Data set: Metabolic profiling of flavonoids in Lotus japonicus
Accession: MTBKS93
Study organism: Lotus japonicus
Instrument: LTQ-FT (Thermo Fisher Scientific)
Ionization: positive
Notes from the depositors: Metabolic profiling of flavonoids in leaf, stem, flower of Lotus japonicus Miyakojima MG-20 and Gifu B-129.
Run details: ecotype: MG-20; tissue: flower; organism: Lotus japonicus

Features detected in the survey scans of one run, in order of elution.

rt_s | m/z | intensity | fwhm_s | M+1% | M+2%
1705 | 810.3943 | 4.8e4 | 2 | - | -
1705 | 1134.5571 | 2.2e4 | 17 | - | -
1705 | 264.1439 | 1.7e4 | 7 | - | -
1706 | 277.1409 | 9.2e4 | 3 | - | -
1706 | 1296.4887 | 4.6e4 | 5 | - | -
1707 | 886.2606 | 1.6e4 | 8 | - | -
1709 | 1134.6877 | 6.7e4 | 3 | - | -
1709 | 1291.6229 | 2.4e4 | 4 | - | -
1710 | 266.2324 | 2.6e4 | 6 | - | -
1710 | 305.5806 | 2.4e4 | 8 | 36 | -
1710 | 1243.2953 | 1.7e4 | 7 | - | -
1711 | 633.1424 | 4.3e4 | 9 | - | -
1711 | 249.2059 | 3.0e4 | 8 | 23 | -
1712 | 422.6176 | 2.1e4 | 9 | 50 | -
1712 | 1296.6366 | 1.6e4 | 6 | - | -
1713 | 867.2158 | 8.9e4 | 9 | 39 | -
1713 | 883.1900 | 2.0e4 | 8 | - | -
1713 | 271.1878 | 2.0e4 | 8 | - | -
1713 | 889.2599 | 2.0e4 | 10 | 52 | -
1714 | 207.1615 | 1.1e5 | 5 | - | -
1715 | 420.1798 | 2.5e4 | 35 | - | -
1715 | 633.1241 | 2.4e4 | 3 | - | -
1716 | 378.0350 | 6.5e4 | 10 | - | -
1717 | 249.2058 | 3.3e4 | 7 | - | -
1717 | 266.2324 | 2.4e4 | 8 | - | -
1718 | 377.0398 | 4.1e4 | 3 | - | -
1718 | 1134.4338 | 2.7e4 | 5 | - | -
1719 | 856.2868 | 4.2e4 | 7 | 47 | -
1719 | 241.0705 | 1.7e4 | 4 | - | -
1720 | 770.1717 | 2.1e4 | 7 | - | -
1720 | 597.1780 | 1.9e4 | 2 | - | -
1720 | 880.3487 | 7.1e4 | 8 | - | -
1720 | 770.3008 | 2.8e4 | 41 | - | -
1721 | 423.1796 | 4.2e4 | 7 | 18 | -
1721 | 445.1615 | 3.5e4 | 10 | - | -
1721 | 261.1164 | 2.5e4 | 3 | - | -
1722 | 389.6000 | 4.3e4 | 6 | 27 | -
1722 | 881.3526 | 3.0e4 | 7 | - | -
1722 | 890.2761 | 1.9e4 | 14 | - | -
1723 | 249.2059 | 3.9e4 | 9 | - | -
1723 | 378.6186 | 1.7e4 | 15 | - | -
1723 | 252.7386 | 1.7e4 | 4 | - | -
1723 | 795.1570 | 3.8e4 | 5 | - | -
1725 | 379.1099 | 1.2e5 | 23 | 6 | -
1725 | 1154.2977 | 7.6e4 | 7 | 103 | -
1725 | 379.1079 | 6.0e4 | 12 | 11 | -
1725 | 758.1908 | 3.1e4 | 8 | - | -
1725 | 241.0705 | 1.8e4 | 4 | - | -
1726 | 889.2724 | 4.2e4 | 16 | - | -
1726 | 1051.2010 | 3.9e4 | 10 | 53 | 26
1726 | 638.1498 | 3.9e4 | 11 | 63 | -
1726 | 1125.6478 | 8.5e4 | 4 | - | -
1726 | 379.1227 | 3.8e4 | 4 | - | -
1726 | 1154.2563 | 3.3e4 | 4 | - | -
1726 | 811.3924 | 2.6e4 | 5 | - | -
1727 | 378.0351 | 7.1e4 | 8 | - | -
1727 | 1059.1952 | 2.6e4 | 9 | - | -
1727 | 389.5997 | 3.1e4 | 4 | 44 | -
1728 | 266.2325 | 2.4e4 | 7 | - | -
1728 | 1134.8066 | 1.8e4 | 6 | - | -
1729 | 1296.3512 | 2.6e4 | 4 | - | -
1729 | 579.1704 | 2.3e4 | 34 | - | -
1730 | 1296.6385 | 3.5e4 | 7 | - | -
1730 | 260.1127 | 3.2e4 | 11 | - | -
1731 | 456.2076 | 2.3e4 | 7 | - | -
1732 | 859.2502 | 2.4e4 | 11 | 37 | -
1733 | 406.2066 | 3.4e4 | 5 | - | -
1733 | 641.1713 | 2.2e4 | 7 | - | -
1733 | 266.2324 | 2.2e4 | 5 | - | -
1733 | 777.6969 | 1.8e4 | 16 | - | -
1734 | 777.1953 | 4.4e4 | 14 | - | -
1735 | 378.0351 | 6.6e4 | 24 | - | -
1735 | 818.9824 | 4.4e4 | 8 | 31 | -
1735 | 817.9888 | 2.4e4 | 11 | - | -
1735 | 757.2653 | 2.0e4 | 14 | - | -
1735 | 757.2729 | 1.7e4 | 8 | - | -
1736 | 761.2301 | 2.4e4 | 12 | - | -
1736 | 404.2279 | 2.3e4 | 11 | - | -
1736 | 271.1878 | 1.8e4 | 8 | - | -
1737 | 260.1127 | 2.7e4 | 7 | - | -
1738 | 1081.3249 | 4.1e4 | 8 | 55 | -
1738 | 252.7396 | 3.7e4 | 10 | - | -
1738 | 433.1070 | 3.6e4 | 6 | - | -
1738 | 1140.6137 | 6.5e4 | 3 | - | -
1738 | 1125.6343 | 5.5e4 | 5 | - | -
1739 | 919.2716 | 5.5e4 | 7 | 40 | -
1739 | 297.5834 | 1.9e4 | 11 | - | -
1740 | 784.6800 | 3.0e4 | 14 | - | -
1740 | 1366.4957 | 1.9e4 | 16 | - | -
1740 | 780.1859 | 4.3e4 | 3 | - | -
1740 | 820.9791 | 1.7e4 | 17 | - | -
1741 | 380.0322 | 6.7e4 | 3 | - | -
1741 | 814.9879 | 7.0e4 | 18 | 38 | 109
1741 | 1154.2980 | 6.8e4 | 12 | 104 | -
1741 | 973.3085 | 3.7e4 | 8 | 49 | -
1741 | 768.7037 | 2.2e4 | 6 | - | -
1741 | 1101.6549 | 1.8e4 | 11 | - | -
1742 | 819.1272 | 4.1e4 | 3 | - | -
1742 | 279.1560 | 2.4e4 | 3 | - | -
1742 | 784.1784 | 3.4e4 | 13 | 38 | -
1742 | 389.6004 | 2.5e4 | 4 | - | -
1743 | 1365.4921 | 2.4e4 | 20 | - | -
1744 | 1154.2516 | 3.9e4 | 4 | - | -
1744 | 768.2010 | 2.1e4 | 6 | - | -
1744 | 291.0862 | 1.6e4 | 4 | - | -
1745 | 266.2324 | 2.8e4 | 6 | - | -
1746 | 1189.0228 | 2.8e4 | 7 | - | -
1746 | 271.1879 | 2.2e4 | 8 | - | -
1747 | 544.2888 | 1.1e5 | 3 | - | -
1747 | 422.1971 | 7.9e4 | 3 | - | -
1747 | 770.1705 | 2.4e4 | 8 | - | -
1748 | 562.3335 | 1.7e4 | 24 | - | -
1748 | 544.2976 | 4.6e4 | 9 | 40 | -
1749 | 570.3222 | 2.2e4 | 3 | - | -
1749 | 556.2387 | 6.9e4 | 9 | - | -
1749 | 521.2016 | 5.8e4 | 9 | 29 | -
1749 | 260.1127 | 2.7e4 | 8 | - | -
1749 | 266.2323 | 2.4e4 | 5 | - | -
1749 | 671.2656 | 1.9e4 | 9 | - | -
1750 | 577.1682 | 1.7e4 | 7 | - | -
1750 | 1109.6660 | 1.8e4 | 6 | - | -
1751 | 561.1940 | 2.8e4 | 8 | - | -
1751 | 1134.5468 | 1.8e4 | 2 | - | -
1751 | 1139.6051 | 8.7e4 | 5 | - | -
1752 | 260.1126 | 2.8e4 | 5 | - | -
1754 | 924.2168 | 2.6e4 | 8 | - | -
1754 | 454.1220 | 2.2e4 | 7 | 41 | -
1754 | 443.1309 | 1.7e4 | 8 | 31 | -
1755 | 1141.6575 | 2.9e4 | 31 | - | -
1756 | 266.2323 | 2.5e4 | 3 | - | -
1756 | 765.1844 | 1.9e4 | 8 | 33 | -
1757 | 271.1878 | 2.2e4 | 5 | - | -
1758 | 406.2071 | 1.6e4 | 9 | - | -
1761 | 249.2059 | 3.5e4 | 7 | - | -
1761 | 266.2324 | 2.7e4 | 5 | - | -
1761 | 420.1799 | 2.1e4 | 28 | - | -
1762 | 386.0843 | 8.2e4 | 5 | - | -
1764 | 1101.6530 | 6.8e4 | 2 | - | -
1764 | 1125.6386 | 4.0e4 | 2 | - | -
1764 | 787.2287 | 5.3e4 | 8 | 50 | -
1764 | 371.1139 | 4.1e4 | 6 | - | -
1765 | 366.1585 | 9.6e4 | 6 | - | -
1765 | 715.7286 | 2.1e4 | 8 | - | -
1765 | 532.6743 | 2.0e4 | 11 | - | -
1765 | 1119.6825 | 2.0e4 | 2 | - | -
1766 | 719.2086 | 3.8e4 | 13 | 45 | -
1766 | 760.1636 | 3.2e4 | 11 | - | -
1766 | 895.7711 | 2.0e4 | 7 | 76 | -
1766 | 727.2058 | 1.9e4 | 5 | - | -
1767 | 371.1141 | 5.1e4 | 8 | - | -
1767 | 739.2146 | 4.9e4 | 12 | - | -
1767 | 887.7845 | 4.4e4 | 8 | 90 | -
1767 | 548.6493 | 4.3e4 | 10 | - | -
1767 | 541.1648 | 4.0e4 | 10 | - | -
1768 | 770.1705 | 4.9e4 | 8 | 30 | -
1768 | 722.2100 | 4.5e4 | 8 | 58 | -
1768 | 596.1826 | 4.5e4 | 7 | - | -
1768 | 761.1587 | 4.0e4 | 12 | 39 | -
1768 | 358.6167 | 2.8e4 | 9 | 33 | -
1768 | 497.1137 | 2.0e4 | 7 | - | -
1768 | 453.1714 | 1.6e4 | 12 | - | -
1769 | 480.1823 | 1.1e5 | 14 | 21 | -
1769 | 712.2771 | 7.3e4 | 9 | 50 | -
1769 | 748.1618 | 7.0e4 | 12 | - | -
1769 | 376.0380 | 6.7e4 | 79 | - | -
1769 | 715.2271 | 5.4e4 | 8 | - | -
1769 | 695.2506 | 5.4e4 | 9 | 30 | -
1769 | 706.2357 | 3.9e4 | 10 | 48 | -
1769 | 549.1510 | 2.4e4 | 9 | - | -
1769 | 1080.3186 | 2.3e4 | 9 | 62 | -
1769 | 956.4021 | 2.1e4 | 12 | 53 | -
1769 | 714.2062 | 1.9e4 | 5 | - | -
1769 | 1096.2905 | 1.8e4 | 10 | - | -
1769 | 541.6675 | 4.3e4 | 3 | - | -
1769 | 627.1554 | 7.0e4 | 9 | - | -
1769 | 859.2499 | 4.3e4 | 13 | 53 | -
1769 | 443.1286 | 3.4e4 | 7 | 43 | -
1769 | 249.2059 | 3.2e4 | 8 | - | -
1769 | 726.2072 | 2.4e4 | 9 | - | -
1770 | 611.2871 | 1.9e4 | 19 | - | -
1771 | 810.3973 | 8.1e4 | 3 | - | -
1771 | 903.2876 | 2.4e4 | 10 | 50 | -
1772 | 810.2267 | 5.4e4 | 3 | - | -
1772 | 636.1675 | 2.5e4 | 7 | - | -
1772 | 266.2325 | 2.2e4 | 7 | - | -
1772 | 367.1023 | 1.9e4 | 13 | - | -
1773 | 387.0875 | 3.1e4 | 6 | - | -
1773 | 628.1584 | 2.7e4 | 7 | - | -
1773 | 924.2168 | 3.7e4 | 9 | 49 | -
1773 | 454.1555 | 2.5e4 | 8 | - | -
1773 | 454.1220 | 2.4e4 | 9 | 39 | -
1774 | 983.9769 | 1.7e4 | 3 | - | -
1774 | 550.8485 | 1.9e4 | 73 | - | -
1775 | 1083.1070 | 2.8e4 | 12 | - | -
1776 | 279.1544 | 2.7e4 | 3 | - | -
1776 | 1127.9252 | 1.8e4 | 4 | - | -
1777 | 1082.4430 | 1.8e4 | 6 | 100 | -
1777 | 928.2357 | 3.7e4 | 6 | - | -
1777 | 1083.2733 | 2.4e4 | 11 | - | -
1777 | 928.6646 | 2.4e4 | 5 | - | -
1778 | 266.2325 | 2.5e4 | 6 | - | -
1778 | 928.5215 | 2.5e4 | 12 | - | -
1778 | 1082.6066 | 1.9e4 | 8 | - | -
1779 | 1299.5256 | 1.8e4 | 7 | - | -
1779 | 1083.6046 | 5.0e4 | 3 | - | -
1780 | 1082.9405 | 2.9e4 | 8 | - | -
1780 | 1082.7733 | 2.5e4 | 8 | - | -
1780 | 379.0372 | 5.9e4 | 3 | - | -
1780 | 928.3809 | 5.5e4 | 3 | - | -
1780 | 1092.4419 | 1.9e4 | 6 | - | -
1781 | 1101.6535 | 7.2e4 | 3 | - | -
1782 | 851.2212 | 6.5e4 | 8 | 48 | 12
1784 | 561.1940 | 1.7e4 | 10 | - | -
1784 | 810.3905 | 4.4e4 | 4 | - | -
1784 | 870.2660 | 5.3e4 | 8 | 35 | -
1784 | 556.2388 | 3.3e4 | 11 | 29 | -
1785 | 892.2474 | 3.7e4 | 7 | 39 | -
1786 | 1290.0550 | 5.2e4 | 19 | - | -
1786 | 521.2018 | 3.0e4 | 12 | 33 | -
1786 | 609.2681 | 1.6e4 | 7 | 40 | -
1787 | 266.2324 | 2.7e4 | 5 | - | -
1787 | 700.2809 | 1.7e4 | 8 | - | -
1788 | 1352.3638 | 2.7e4 | 9 | - | -
1789 | 1352.4983 | 4.4e4 | 3 | - | -
1789 | 1289.0526 | 8.3e4 | 24 | - | -
1789 | 811.4178 | 5.7e4 | 99 | - | -
1789 | 249.2059 | 3.4e4 | 19 | - | -
1789 | 263.1276 | 2.0e4 | 4 | - | -
1790 | 1128.2972 | 7.6e4 | 16 | - | -
1790 | 1128.0470 | 5.5e4 | 17 | 21 | -
1790 | 1352.9376 | 1.8e4 | 6 | - | -
1791 | 1128.4235 | 1.2e5 | 10 | - | -
1791 | 1288.9096 | 4.9e4 | 20 | - | -
1791 | 1352.6525 | 2.8e4 | 7 | - | -
1791 | 266.2324 | 2.5e4 | 4 | - | -
1791 | 1101.6549 | 1.8e4 | 12 | - | -
1792 | 1128.5474 | 6.8e4 | 19 | - | -
1792 | 859.2500 | 6.2e4 | 9 | 37 | -
1792 | 481.1469 | 4.7e4 | 13 | 23 | -
1792 | 575.2445 | 4.7e4 | 10 | 31 | -
1792 | 466.1763 | 4.4e4 | 11 | - | -
1792 | 1128.9230 | 3.1e4 | 13 | - | -
1792 | 380.0341 | 5.8e4 | 3 | - | -
1792 | 851.1924 | 4.3e4 | 4 | - | -
1793 | 376.0379 | 6.2e4 | 8 | - | -
1793 | 378.0350 | 5.9e4 | 17 | - | -
1793 | 1352.7964 | 3.1e4 | 5 | - | -
1793 | 277.1396 | 7.2e4 | 3 | - | -
1793 | 1290.1956 | 5.3e4 | 13 | - | -
1794 | 1289.7681 | 1.0e5 | 19 | - | -
1794 | 1289.9111 | 6.5e4 | 18 | - | -
1794 | 433.1128 | 2.0e4 | 10 | - | -
1794 | 1288.7614 | 6.1e4 | 3 | - | -
1794 | 1128.8040 | 6.1e4 | 3 | - | -
1794 | 462.1655 | 5.8e4 | 3 | - | -
1794 | 1127.9208 | 4.0e4 | 10 | - | -
1794 | 852.2048 | 3.8e4 | 3 | - | -
1794 | 579.1707 | 2.2e4 | 37 | - | -
1795 | 414.6203 | 4.1e4 | 9 | 39 | -
1795 | 1290.3402 | 2.0e4 | 6 | - | -
1795 | 414.6158 | 1.8e4 | 7 | 39 | -
1795 | 1326.3552 | 2.0e4 | 5 | - | -
1796 | 867.1953 | 3.1e4 | 8 | 31 | -
1797 | 266.2324 | 2.4e4 | 16 | - | -
1798 | 271.1878 | 1.8e4 | 6 | - | -
1798 | 1125.6193 | 8.0e4 | 2 | - | -
1799 | 743.2024 | 3.0e4 | 9 | 36 | -
1799 | 1128.1724 | 9.6e4 | 16 | - | -
1800 | 1128.6725 | 4.5e4 | 22 | - | -
1801 | 770.3015 | 1.8e4 | 21 | - | -
1801 | 376.0378 | 5.2e4 | 5 | - | -
1801 | 1101.6548 | 1.7e4 | 8 | - | -
1801 | 408.2227 | 1.6e4 | 8 | - | -
1802 | 870.3021 | 9.5e4 | 7 | 41 | 11
1803 | 271.1878 | 1.9e4 | 3 | - | -
1803 | 857.2342 | 1.8e4 | 14 | - | -
1804 | 374.1437 | 2.6e4 | 6 | - | -
1804 | 765.2209 | 2.1e4 | 9 | - | -
1805 | 378.0350 | 5.4e4 | 6 | - | -
1805 | 365.1552 | 4.4e4 | 9 | - | -
1806 | 370.1107 | 2.7e4 | 9 | - | -
1806 | 271.1878 | 2.4e4 | 7 | - | -
1807 | 735.2104 | 7.5e4 | 9 | 36 | 10
1808 | 379.0998 | 4.1e4 | 12 | 17 | -
1808 | 844.2582 | 2.4e4 | 8 | - | -
1808 | 377.0440 | 6.6e4 | 3 | - | -
1809 | 249.2058 | 3.5e4 | 11 | 16 | -
1810 | 1103.6309 | 2.9e4 | 3 | - | -
1811 | 379.0372 | 1.1e5 | 3 | - | -
1811 | 810.3987 | 7.1e4 | 4 | - | -
1814 | 266.2324 | 2.6e4 | 8 | - | -
1814 | 561.8317 | 2.2e4 | 102 | - | -
1815 | 1126.6862 | 4.9e4 | 65 | 16 | -
1815 | 378.0349 | 5.8e4 | 8 | - | -
1816 | 1289.7623 | 5.4e4 | 3 | - | -
1816 | 1128.7980 | 3.0e4 | 4 | - | -
1816 | 816.9588 | 2.3e4 | 4 | - | -
1816 | 559.3552 | 1.9e4 | 3 | - | -
1816 | 815.2234 | 2.7e4 | 8 | 33 | -
1817 | 376.0379 | 6.1e4 | 21 | - | -
1818 | 1140.6543 | 7.1e4 | 66 | - | -
1818 | 370.1705 | 4.5e4 | 5 | - | -
1820 | 862.2395 | 3.0e4 | 8 | 41 | -
1821 | 865.2365 | 8.0e4 | 8 | 42 | 11
1821 | 375.1260 | 3.2e4 | 8 | - | -
1822 | 865.2125 | 3.7e4 | 4 | 13 | -
1822 | 249.2059 | 3.3e4 | 15 | - | -
1823 | 1126.6421 | 2.4e4 | 5 | - | -
1824 | 1139.6505 | 1.1e5 | 66 | - | -
1825 | 870.3021 | 4.4e4 | 8 | 45 | -
1826 | 843.2222 | 3.0e4 | 11 | - | -
1826 | 1141.6026 | 1.8e4 | 6 | - | -
1827 | 1120.7282 | 2.8e4 | 47 | - | -
1827 | 266.2324 | 2.6e4 | 9 | - | -
1828 | 700.2805 | 2.5e4 | 8 | - | -
1829 | 376.0379 | 5.8e4 | 7 | - | -
1830 | 1141.6574 | 3.4e4 | 56 | - | -
1830 | 284.1117 | 1.7e4 | 5 | - | -
1831 | 279.1565 | 3.5e4 | 3 | - | -
1831 | 818.9141 | 2.9e4 | 4 | - | -
1831 | 374.1444 | 1.6e4 | 8 | - | -
1831 | 304.6406 | 1.6e4 | 8 | - | -
1832 | 811.9188 | 1.6e4 | 44 | - | -
1833 | 378.0350 | 5.8e4 | 10 | - | -
1833 | 249.2058 | 3.2e4 | 5 | 17 | -
1833 | 862.2392 | 2.5e4 | 8 | 44 | -
1834 | 266.2324 | 2.7e4 | 6 | - | -
1834 | 895.2472 | 2.0e4 | 9 | 61 | -
1835 | 873.2657 | 3.9e4 | 10 | 47 | -
1837 | 271.1878 | 2.2e4 | 12 | - | -
1838 | 740.6178 | 5.5e4 | 19 | 55 | -
1838 | 1089.3710 | 3.3e4 | 23 | - | -
1838 | 613.1510 | 3.1e4 | 7 | 32 | -
1838 | 981.6659 | 2.2e4 | 5 | - | -
1839 | 980.1613 | 8.5e4 | 19 | 103 | -
1839 | 1016.1102 | 4.5e4 | 8 | 36 | -
1839 | 1220.7081 | 4.4e4 | 16 | 78 | -
1839 | 519.0534 | 3.4e4 | 22 | - | -
1839 | 491.5853 | 3.2e4 | 18 | - | -
1839 | 504.0828 | 3.0e4 | 22 | - | -
1839 | 1024.1049 | 2.8e4 | 19 | 84 | 54
1839 | 1495.1969 | 2.2e4 | 7 | - | -
1839 | 1097.3339 | 2.1e4 | 6 | - | -
1839 | 984.1400 | 1.7e4 | 7 | 93 | -
1839 | 815.9914 | 1.6e4 | 36 | - | -
1840 | 260.1127 | 2.4e4 | 10 | - | -
1840 | 1000.1472 | 2.3e4 | 19 | - | -
1841 | 319.0447 | 6.4e4 | 6 | 18 | -
1841 | 249.2059 | 4.2e4 | 5 | - | -
1841 | 484.1049 | 2.5e4 | 13 | - | -
1842 | 378.0350 | 6.9e4 | 15 | - | -
1842 | 740.6002 | 2.2e4 | 4 | - | -
1842 | 810.3886 | 2.0e4 | 5 | - | -
1843 | 481.1087 | 3.9e4 | 16 | - | -
1843 | 1101.6548 | 2.0e4 | 25 | - | -
1843 | 550.8486 | 1.7e4 | 29 | - | -
1843 | 376.0380 | 7.9e4 | 20 | - | -
1843 | 241.0505 | 7.3e4 | 13 | - | -
1843 | 319.0448 | 7.1e4 | 10 | - | -
1843 | 643.1503 | 4.2e4 | 17 | 34 | -
1843 | 380.0320 | 2.6e4 | 31 | - | -
1844 | 1441.2770 | 1.8e4 | 14 | 85 | -
1844 | 1102.6579 | 1.6e4 | 14 | 98 | -
1847 | 999.1440 | 3.7e4 | 20 | - | -
1847 | 260.1127 | 2.3e4 | 7 | - | -
1848 | 1220.2059 | 3.7e4 | 18 | - | -
1848 | 1461.2546 | 1.8e4 | 8 | - | -
1849 | 500.0711 | 4.6e4 | 9 | - | -
1849 | 320.0469 | 3.9e4 | 2 | - | -
1849 | 981.1652 | 4.2e4 | 17 | - | -
1849 | 271.1877 | 1.9e4 | 8 | - | -
1850 | 478.9886 | 4.2e4 | 3 | - | -
1850 | 1023.1016 | 4.9e4 | 19 | - | -
1850 | 1460.7543 | 2.1e4 | 15 | - | -
1850 | 984.1402 | 1.6e4 | 9 | - | -
1851 | 740.1176 | 1.2e5 | 9 | - | -
1851 | 1015.1070 | 7.9e4 | 19 | - | -
1851 | 980.6629 | 7.7e4 | 9 | - | -
1851 | 1090.3738 | 1.8e4 | 14 | - | -
1852 | 376.0379 | 6.6e4 | 8 | - | -
1852 | 757.2184 | 2.7e4 | 16 | 33 | -
1852 | 1027.0980 | 1.8e4 | 9 | 48 | -
1852 | 609.2675 | 8.5e4 | 4 | - | -
1853 | 249.2058 | 3.7e4 | 6 | - | -
1853 | 266.2324 | 2.6e4 | 11 | - | -
1853 | 260.1127 | 2.5e4 | 6 | - | -
1853 | 857.2345 | 2.3e4 | 7 | 57 | -
1853 | 500.5726 | 2.1e4 | 6 | - | -
1853 | 271.1878 | 2.1e4 | 6 | - | -
1853 | 1076.2595 | 1.7e4 | 6 | - | -
1853 | 829.2395 | 1.6e4 | 7 | - | -
1853 | 740.1021 | 8.5e4 | 3 | - | -
1853 | 540.6141 | 4.0e4 | 3 | - | -
1854 | 491.5866 | 2.1e4 | 5 | - | -
1855 | 1075.2556 | 2.9e4 | 7 | - | -
1855 | 1097.3336 | 2.3e4 | 8 | 54 | -
1855 | 433.1128 | 1.8e4 | 9 | - | -
1856 | 595.1656 | 6.9e4 | 8 | 32 | -
1856 | 266.2324 | 2.3e4 | 6 | - | -
1856 | 1229.2803 | 3.4e4 | 9 | 57 | -
